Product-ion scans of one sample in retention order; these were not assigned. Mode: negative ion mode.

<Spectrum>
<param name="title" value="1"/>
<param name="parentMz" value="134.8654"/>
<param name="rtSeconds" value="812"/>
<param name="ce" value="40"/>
<mass_to_charge>65.0139 69.0890 92.0844 99.9256 134.8656</mass_to_charge>
<int>70 64 240 536 10000</int>
</Spectrum>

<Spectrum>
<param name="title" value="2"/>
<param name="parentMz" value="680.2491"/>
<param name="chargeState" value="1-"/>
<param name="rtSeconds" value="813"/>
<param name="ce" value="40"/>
<mass_to_charge>92.0849 99.9254 116.9285 120.0920 177.8053 184.9156 519.3050 549.5461</mass_to_charge>
<int>801 231 10000 215 213 322 235 253</int>
</Spectrum>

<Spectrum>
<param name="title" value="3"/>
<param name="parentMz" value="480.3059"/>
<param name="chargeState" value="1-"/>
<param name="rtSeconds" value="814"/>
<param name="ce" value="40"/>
<mass_to_charge>78.9585 152.9961 168.0433 224.0688 255.2331 480.3102</mass_to_charge>
<int>3433 232 253 764 10000 1875</int>
</Spectrum>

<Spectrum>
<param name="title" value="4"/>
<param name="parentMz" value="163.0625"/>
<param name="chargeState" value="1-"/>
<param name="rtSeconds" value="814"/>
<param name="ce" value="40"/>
<mass_to_charge>80.0275 115.9207 116.9286 118.9247 118.9927 119.9079 121.0526 134.8952</mass_to_charge>
<int>1016 1349 4983 1116 10000 1534 4497 1931</int>
</Spectrum>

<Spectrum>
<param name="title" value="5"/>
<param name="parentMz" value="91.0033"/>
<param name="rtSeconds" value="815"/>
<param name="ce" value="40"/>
<mass_to_charge>61.3311 63.2047 65.2592 83.0880</mass_to_charge>
<int>8759 8100 9012 10000</int>
</Spectrum>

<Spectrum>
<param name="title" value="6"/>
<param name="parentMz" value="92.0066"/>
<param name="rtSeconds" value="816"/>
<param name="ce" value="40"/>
<mass_to_charge>65.0139</mass_to_charge>
<int>10000</int>
</Spectrum>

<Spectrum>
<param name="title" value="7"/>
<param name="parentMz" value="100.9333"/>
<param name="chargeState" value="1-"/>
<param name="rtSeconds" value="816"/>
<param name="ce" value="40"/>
<mass_to_charge>83.9303 92.0808 92.0873 100.9334</mass_to_charge>
<int>70 72 119 10000</int>
</Spectrum>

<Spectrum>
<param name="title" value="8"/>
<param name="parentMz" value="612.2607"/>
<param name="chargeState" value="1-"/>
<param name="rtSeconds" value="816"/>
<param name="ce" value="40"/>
<mass_to_charge>99.9257 116.9286</mass_to_charge>
<int>626 10000</int>
</Spectrum>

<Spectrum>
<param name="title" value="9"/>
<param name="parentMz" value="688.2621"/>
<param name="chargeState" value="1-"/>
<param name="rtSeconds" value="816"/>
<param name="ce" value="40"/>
<mass_to_charge>78.9585 90.9332 92.0814 92.0874 102.9336 117.0834 121.0117 130.9397 146.9237 192.9285 212.9529 228.9218 260.7971 343.7980 379.2361 530.8865 553.3158 584.6183</mass_to_charge>
<int>1711 10000 2502 1766 4763 524 501 922 5435 891 565 501 504 561 494 564 559 509</int>
</Spectrum>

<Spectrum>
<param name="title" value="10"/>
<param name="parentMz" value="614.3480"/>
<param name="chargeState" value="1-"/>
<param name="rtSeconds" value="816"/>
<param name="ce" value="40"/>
<mass_to_charge>78.9586 99.9258 100.9253 104.0668 116.9286 117.9290 118.9262 118.9331 281.2478 329.2495 519.8547 554.3229 556.9631 590.8532</mass_to_charge>
<int>1418 992 290 271 10000 5562 4595 1156 352 304 308 657 274 309</int>
</Spectrum>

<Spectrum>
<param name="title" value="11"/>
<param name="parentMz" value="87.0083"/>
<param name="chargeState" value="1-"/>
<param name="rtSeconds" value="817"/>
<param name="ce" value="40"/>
<mass_to_charge>52.2384 69.4443 79.8899 83.6957 87.0081</mass_to_charge>
<int>1204 1267 1390 1367 10000</int>
</Spectrum>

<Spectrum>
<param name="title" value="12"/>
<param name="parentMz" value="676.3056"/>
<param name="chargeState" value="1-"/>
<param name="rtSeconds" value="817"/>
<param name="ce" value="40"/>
<mass_to_charge>50.9976 73.0174 83.9788 92.0836 112.9857 186.1325 248.7961 476.7392</mass_to_charge>
<int>560 563 630 4680 10000 565 577 705</int>
</Spectrum>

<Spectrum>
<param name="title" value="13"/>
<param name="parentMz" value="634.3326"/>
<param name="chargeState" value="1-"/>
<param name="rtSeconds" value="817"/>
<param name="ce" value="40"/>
<mass_to_charge>82.9204 112.9856 134.1070 150.8564 167.8359 193.7684 282.0655</mass_to_charge>
<int>879 10000 857 836 806 837 1030</int>
</Spectrum>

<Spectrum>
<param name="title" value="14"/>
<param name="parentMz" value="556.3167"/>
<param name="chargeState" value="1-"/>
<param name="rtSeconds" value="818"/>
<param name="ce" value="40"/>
<mass_to_charge>63.9765 88.1248 281.2497 456.8671 506.3204 527.0427</mass_to_charge>
<int>1111 1189 10000 1383 1586 1276</int>
</Spectrum>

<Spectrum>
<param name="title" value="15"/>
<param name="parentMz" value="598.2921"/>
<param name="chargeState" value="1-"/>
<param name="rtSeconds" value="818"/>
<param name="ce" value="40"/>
<mass_to_charge>92.0843 92.8906 102.9567 160.9914 203.9920 206.1735 257.7595 437.0953 593.0209</mass_to_charge>
<int>1707 1606 10000 1276 1440 1323 1500 1627 1560</int>
</Spectrum>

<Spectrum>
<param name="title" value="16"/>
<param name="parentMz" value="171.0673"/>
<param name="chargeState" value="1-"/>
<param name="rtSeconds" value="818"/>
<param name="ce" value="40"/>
<mass_to_charge>92.0822 99.9258 102.9566 115.9210 126.8814 134.8648 136.8633</mass_to_charge>
<int>6387 10000 1602 1368 1526 1646 1415</int>
</Spectrum>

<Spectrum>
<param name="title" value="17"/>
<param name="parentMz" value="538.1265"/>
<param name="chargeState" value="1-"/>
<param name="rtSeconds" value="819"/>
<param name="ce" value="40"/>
<mass_to_charge>57.9586 64.0855 99.9258 117.9126 118.9249 344.3148</mass_to_charge>
<int>2496 2347 10000 2426 3188 2788</int>
</Spectrum>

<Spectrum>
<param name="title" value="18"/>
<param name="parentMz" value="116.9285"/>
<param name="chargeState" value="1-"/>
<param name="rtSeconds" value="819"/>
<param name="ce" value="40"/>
<mass_to_charge>99.9258 100.9261 116.9286</mass_to_charge>
<int>3545 74 10000</int>
</Spectrum>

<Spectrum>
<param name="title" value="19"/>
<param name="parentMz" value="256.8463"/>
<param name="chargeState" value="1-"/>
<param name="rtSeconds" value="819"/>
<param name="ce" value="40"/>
<mass_to_charge>76.0864 92.0841 99.9257 116.9286</mass_to_charge>
<int>263 2661 1228 10000</int>
</Spectrum>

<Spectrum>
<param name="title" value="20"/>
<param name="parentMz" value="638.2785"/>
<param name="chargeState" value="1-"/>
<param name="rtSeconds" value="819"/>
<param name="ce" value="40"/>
<mass_to_charge>85.0614 99.9255 116.9287 188.0651 224.8376 563.0967</mass_to_charge>
<int>330 563 10000 280 294 340</int>
</Spectrum>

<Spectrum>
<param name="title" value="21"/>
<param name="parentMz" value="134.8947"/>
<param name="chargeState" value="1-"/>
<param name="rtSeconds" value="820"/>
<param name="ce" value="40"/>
<mass_to_charge>99.9256 134.8946</mass_to_charge>
<int>798 10000</int>
</Spectrum>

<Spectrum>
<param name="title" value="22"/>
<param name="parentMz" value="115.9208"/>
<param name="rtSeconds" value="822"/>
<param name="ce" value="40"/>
<mass_to_charge>89.0141 97.9311 99.9258 115.9207</mass_to_charge>
<int>222 815 10000 247</int>
</Spectrum>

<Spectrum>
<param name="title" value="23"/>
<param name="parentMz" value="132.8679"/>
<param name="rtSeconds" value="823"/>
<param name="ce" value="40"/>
<mass_to_charge>65.0139 67.0293 72.9843 92.0845 94.9487 97.9307 132.8680</mass_to_charge>
<int>117 79 61 274 59 73 10000</int>
</Spectrum>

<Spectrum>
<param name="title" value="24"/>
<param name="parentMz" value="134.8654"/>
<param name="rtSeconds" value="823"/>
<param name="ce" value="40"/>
<mass_to_charge>92.0867 99.9257 134.8657</mass_to_charge>
<int>84 1246 10000</int>
</Spectrum>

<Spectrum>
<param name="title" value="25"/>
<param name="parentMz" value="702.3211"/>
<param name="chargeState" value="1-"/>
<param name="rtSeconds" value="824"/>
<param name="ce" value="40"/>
<mass_to_charge>90.9762 92.0832 112.9856 113.0349 456.9272 532.9222</mass_to_charge>
<int>504 475 10000 521 551 548</int>
</Spectrum>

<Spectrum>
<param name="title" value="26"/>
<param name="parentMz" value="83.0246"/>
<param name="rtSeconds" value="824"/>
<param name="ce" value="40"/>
<mass_to_charge>68.0011 78.0943 83.0247</mass_to_charge>
<int>206 55 10000</int>
</Spectrum>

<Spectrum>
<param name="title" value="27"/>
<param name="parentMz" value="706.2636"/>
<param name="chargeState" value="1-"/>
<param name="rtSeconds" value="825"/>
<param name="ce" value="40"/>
<mass_to_charge>92.0811 92.0873 116.9286 184.9162</mass_to_charge>
<int>336 432 10000 465</int>
</Spectrum>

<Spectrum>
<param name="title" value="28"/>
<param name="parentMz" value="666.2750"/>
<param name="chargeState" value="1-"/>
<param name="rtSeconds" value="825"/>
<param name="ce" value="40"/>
<mass_to_charge>78.9588 100.9336 115.9208 144.9235 200.1002 267.7608 304.0218 556.4390</mass_to_charge>
<int>1527 6816 10000 1379 679 862 687 742</int>
</Spectrum>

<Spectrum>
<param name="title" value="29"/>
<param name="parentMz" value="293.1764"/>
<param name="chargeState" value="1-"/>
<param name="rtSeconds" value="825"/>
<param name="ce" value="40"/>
<mass_to_charge>92.0865 96.9598 136.0892 182.1416 192.1151 193.1598 255.8469 257.1093 293.1771</mass_to_charge>
<int>2046 10000 3064 1298 1539 2158 1262 1342 6284</int>
</Spectrum>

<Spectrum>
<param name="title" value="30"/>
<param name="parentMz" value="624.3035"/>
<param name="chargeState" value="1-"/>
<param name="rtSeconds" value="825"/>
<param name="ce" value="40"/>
<mass_to_charge>92.0840 102.9567 132.1676 234.1357 452.8978 476.9459</mass_to_charge>
<int>927 10000 815 876 1034 975</int>
</Spectrum>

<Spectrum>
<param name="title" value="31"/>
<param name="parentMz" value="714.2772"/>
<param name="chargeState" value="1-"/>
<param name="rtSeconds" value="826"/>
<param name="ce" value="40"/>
<mass_to_charge>78.9586 90.9333 92.0803 92.0865 102.9334 130.9402 146.9237 151.8303 192.9293 202.7656 228.8507 300.0190</mass_to_charge>
<int>1404 10000 853 2664 3367 1541 3171 361 656 340 372 343</int>
</Spectrum>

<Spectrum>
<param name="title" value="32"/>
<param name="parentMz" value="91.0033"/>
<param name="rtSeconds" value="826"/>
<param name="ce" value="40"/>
<mass_to_charge>52.6186 61.5395 65.0141</mass_to_charge>
<int>5552 6443 10000</int>
</Spectrum>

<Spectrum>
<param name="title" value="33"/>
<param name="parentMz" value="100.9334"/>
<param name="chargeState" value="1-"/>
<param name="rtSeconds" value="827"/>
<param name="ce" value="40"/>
<mass_to_charge>83.9304 92.0842 100.9334</mass_to_charge>
<int>116 303 10000</int>
</Spectrum>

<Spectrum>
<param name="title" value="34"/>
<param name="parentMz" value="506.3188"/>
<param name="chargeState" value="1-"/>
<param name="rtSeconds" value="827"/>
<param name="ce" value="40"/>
<mass_to_charge>78.9586 92.0822 168.0435 184.9843 224.0695 245.0390 281.2491 506.3258</mass_to_charge>
<int>3284 1556 530 457 862 503 10000 2241</int>
</Spectrum>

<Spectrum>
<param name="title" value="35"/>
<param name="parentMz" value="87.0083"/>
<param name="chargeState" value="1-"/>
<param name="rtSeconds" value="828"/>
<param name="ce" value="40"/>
<mass_to_charge>52.0628 56.7626 62.4917 77.3720 77.7323 81.3509 87.0082</mass_to_charge>
<int>1231 1132 1246 1399 1306 1615 10000</int>
</Spectrum>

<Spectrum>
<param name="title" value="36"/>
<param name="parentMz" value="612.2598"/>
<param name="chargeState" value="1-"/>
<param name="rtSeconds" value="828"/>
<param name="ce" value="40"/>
<mass_to_charge>99.9259 116.9286 329.7575 334.8382 342.0876 500.7714</mass_to_charge>
<int>497 10000 254 239 226 222</int>
</Spectrum>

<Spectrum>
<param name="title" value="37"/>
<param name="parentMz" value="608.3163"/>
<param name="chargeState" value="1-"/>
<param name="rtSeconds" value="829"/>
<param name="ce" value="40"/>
<mass_to_charge>78.9586 108.0941 111.9033 112.9859 121.1589 266.8771 270.9357 471.2627</mass_to_charge>
<int>1635 1646 1516 10000 1562 1697 1644 1650</int>
</Spectrum>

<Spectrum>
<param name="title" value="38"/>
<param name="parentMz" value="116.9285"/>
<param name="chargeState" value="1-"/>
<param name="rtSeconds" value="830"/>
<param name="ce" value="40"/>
<mass_to_charge>92.0827 99.9258 100.9258 116.9286</mass_to_charge>
<int>121 3591 109 10000</int>
</Spectrum>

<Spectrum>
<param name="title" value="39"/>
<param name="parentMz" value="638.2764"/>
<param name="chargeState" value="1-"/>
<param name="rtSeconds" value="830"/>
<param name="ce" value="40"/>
<mass_to_charge>92.0866 99.9257 116.9287</mass_to_charge>
<int>383 639 10000</int>
</Spectrum>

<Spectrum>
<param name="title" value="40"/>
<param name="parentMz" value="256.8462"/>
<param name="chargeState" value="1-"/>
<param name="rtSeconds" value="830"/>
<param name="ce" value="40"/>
<mass_to_charge>92.0843 99.9258 116.9286 124.6778</mass_to_charge>
<int>1033 1154 10000 223</int>
</Spectrum>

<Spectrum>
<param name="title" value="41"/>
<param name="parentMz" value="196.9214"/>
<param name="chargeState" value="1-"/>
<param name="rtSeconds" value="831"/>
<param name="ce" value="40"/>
<mass_to_charge>94.9262 103.9759 132.9958 135.0087 181.0017</mass_to_charge>
<int>10000 2561 2271 4993 5137</int>
</Spectrum>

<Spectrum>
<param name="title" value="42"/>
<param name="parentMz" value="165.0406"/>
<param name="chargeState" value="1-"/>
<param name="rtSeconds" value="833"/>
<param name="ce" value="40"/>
<mass_to_charge>74.9901 78.9585 91.0219 92.0824 93.0013 116.9287 121.9047 136.9322 149.0096 150.0093 165.0409</mass_to_charge>
<int>1296 227 770 228 813 484 213 514 10000 246 1057</int>
</Spectrum>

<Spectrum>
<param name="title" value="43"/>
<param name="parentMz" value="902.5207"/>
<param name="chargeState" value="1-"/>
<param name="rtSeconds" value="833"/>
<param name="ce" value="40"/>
<mass_to_charge>79.9414 99.9255 116.9287 252.0205</mass_to_charge>
<int>270 684 10000 304</int>
</Spectrum>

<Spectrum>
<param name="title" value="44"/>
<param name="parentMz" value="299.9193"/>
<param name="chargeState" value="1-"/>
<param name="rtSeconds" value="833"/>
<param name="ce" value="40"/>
<mass_to_charge>57.6324 61.9163 92.0813 92.0875 111.8215 132.6605 148.6643</mass_to_charge>
<int>1624 1595 10000 7964 1544 1434 1710</int>
</Spectrum>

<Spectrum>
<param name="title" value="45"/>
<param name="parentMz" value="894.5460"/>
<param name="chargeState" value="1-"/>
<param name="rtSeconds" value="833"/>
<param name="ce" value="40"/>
<mass_to_charge>92.0822 92.0863 112.9860 134.0361 185.1824 280.7676 308.9937 309.0264 512.2490</mass_to_charge>
<int>2174 2634 10000 1833 1731 2266 1890 1827 2394</int>
</Spectrum>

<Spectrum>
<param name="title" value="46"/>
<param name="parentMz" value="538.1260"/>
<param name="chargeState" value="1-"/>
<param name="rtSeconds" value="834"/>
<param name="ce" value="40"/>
<mass_to_charge>84.9217 99.9258 118.9245 125.0863 197.7915</mass_to_charge>
<int>2297 10000 4272 2546 3103</int>
</Spectrum>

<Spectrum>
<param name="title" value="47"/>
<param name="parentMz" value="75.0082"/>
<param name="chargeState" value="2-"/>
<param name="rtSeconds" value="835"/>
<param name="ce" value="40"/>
<mass_to_charge>50.0114 53.8322 62.5647 75.0082 85.0995 94.8538 107.6247</mass_to_charge>
<int>526 695 572 10000 623 616 638</int>
</Spectrum>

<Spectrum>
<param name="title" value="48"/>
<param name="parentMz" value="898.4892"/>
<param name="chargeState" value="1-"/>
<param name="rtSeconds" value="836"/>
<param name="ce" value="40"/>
<mass_to_charge>99.9258 112.9861 116.9286 183.1384 201.1563 218.2411 257.7318 349.1412 369.3075 521.8036 791.1387</mass_to_charge>
<int>425 988 10000 240 258 228 240 231 236 246 240</int>
</Spectrum>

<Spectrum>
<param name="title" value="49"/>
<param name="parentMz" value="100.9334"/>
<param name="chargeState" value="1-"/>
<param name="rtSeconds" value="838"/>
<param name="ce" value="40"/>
<mass_to_charge>83.9301 92.0799 92.0865 100.9334</mass_to_charge>
<int>162 51 157 10000</int>
</Spectrum>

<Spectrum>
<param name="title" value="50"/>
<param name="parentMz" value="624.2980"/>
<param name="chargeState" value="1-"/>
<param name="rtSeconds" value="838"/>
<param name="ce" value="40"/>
<mass_to_charge>99.9259 116.9285</mass_to_charge>
<int>511 10000</int>
</Spectrum>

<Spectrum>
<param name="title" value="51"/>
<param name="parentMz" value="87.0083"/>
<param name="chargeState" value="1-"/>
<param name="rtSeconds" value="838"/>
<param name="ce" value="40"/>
<mass_to_charge>54.6143 70.8811 72.3358 81.0751 87.0085</mass_to_charge>
<int>948 942 993 1026 10000</int>
</Spectrum>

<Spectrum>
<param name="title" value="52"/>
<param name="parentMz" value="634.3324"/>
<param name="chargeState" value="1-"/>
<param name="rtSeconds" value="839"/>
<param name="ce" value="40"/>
<mass_to_charge>69.0343 112.9856 140.1340 248.1938</mass_to_charge>
<int>1864 10000 1863 2073</int>
</Spectrum>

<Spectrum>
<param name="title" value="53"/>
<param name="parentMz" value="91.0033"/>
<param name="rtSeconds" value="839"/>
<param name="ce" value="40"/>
<mass_to_charge>50.0428 62.6116 65.0141</mass_to_charge>
<int>9722 8473 10000</int>
</Spectrum>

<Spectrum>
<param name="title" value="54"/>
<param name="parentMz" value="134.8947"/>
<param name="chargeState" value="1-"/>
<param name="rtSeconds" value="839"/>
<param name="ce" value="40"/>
<mass_to_charge>99.9257 134.8946</mass_to_charge>
<int>794 10000</int>
</Spectrum>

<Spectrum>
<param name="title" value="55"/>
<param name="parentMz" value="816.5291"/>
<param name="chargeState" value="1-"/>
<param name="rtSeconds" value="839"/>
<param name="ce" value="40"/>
<mass_to_charge>66.9585 78.9590 132.9384 253.0104 255.2332 303.2363 353.3179 543.3296 609.9341 633.3914 766.5300</mass_to_charge>
<int>5381 6987 5918 6475 9624 8574 7090 6294 7139 6479 10000</int>
</Spectrum>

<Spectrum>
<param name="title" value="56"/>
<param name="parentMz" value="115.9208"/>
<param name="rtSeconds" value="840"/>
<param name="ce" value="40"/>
<mass_to_charge>89.0142 97.9311 99.9257</mass_to_charge>
<int>224 714 10000</int>
</Spectrum>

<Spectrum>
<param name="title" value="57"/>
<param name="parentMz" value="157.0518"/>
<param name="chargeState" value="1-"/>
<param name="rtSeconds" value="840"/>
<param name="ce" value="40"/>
<mass_to_charge>53.0005 57.9749 60.9246 65.0140 89.0242 96.0218 157.0515</mass_to_charge>
<int>4607 4207 4211 4089 10000 3792 4473</int>
</Spectrum>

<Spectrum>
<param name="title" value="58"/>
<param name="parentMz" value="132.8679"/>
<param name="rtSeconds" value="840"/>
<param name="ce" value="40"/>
<mass_to_charge>92.0806 92.0858 97.9312 132.8680</mass_to_charge>
<int>98 118 101 10000</int>
</Spectrum>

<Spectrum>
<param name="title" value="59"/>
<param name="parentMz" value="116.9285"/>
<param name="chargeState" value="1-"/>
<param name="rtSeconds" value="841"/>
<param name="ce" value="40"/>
<mass_to_charge>99.9258 100.9256 116.9285</mass_to_charge>
<int>3381 131 10000</int>
</Spectrum>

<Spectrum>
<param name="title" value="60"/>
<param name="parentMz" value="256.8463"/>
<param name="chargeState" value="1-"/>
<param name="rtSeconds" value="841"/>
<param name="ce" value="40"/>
<mass_to_charge>92.0826 99.9258 116.9286</mass_to_charge>
<int>830 867 10000</int>
</Spectrum>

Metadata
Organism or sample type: Canis lupus familiaris
Instrument: Thermo Q Exactive Orbitrap
Preparation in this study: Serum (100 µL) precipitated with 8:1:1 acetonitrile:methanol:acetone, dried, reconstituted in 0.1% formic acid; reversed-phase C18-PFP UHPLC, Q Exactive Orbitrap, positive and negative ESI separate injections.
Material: serum
Sample: chromatography: Reversed phase; ACE Excel 2 C18-PFP (100 x 2.1mm, 2um)
Title: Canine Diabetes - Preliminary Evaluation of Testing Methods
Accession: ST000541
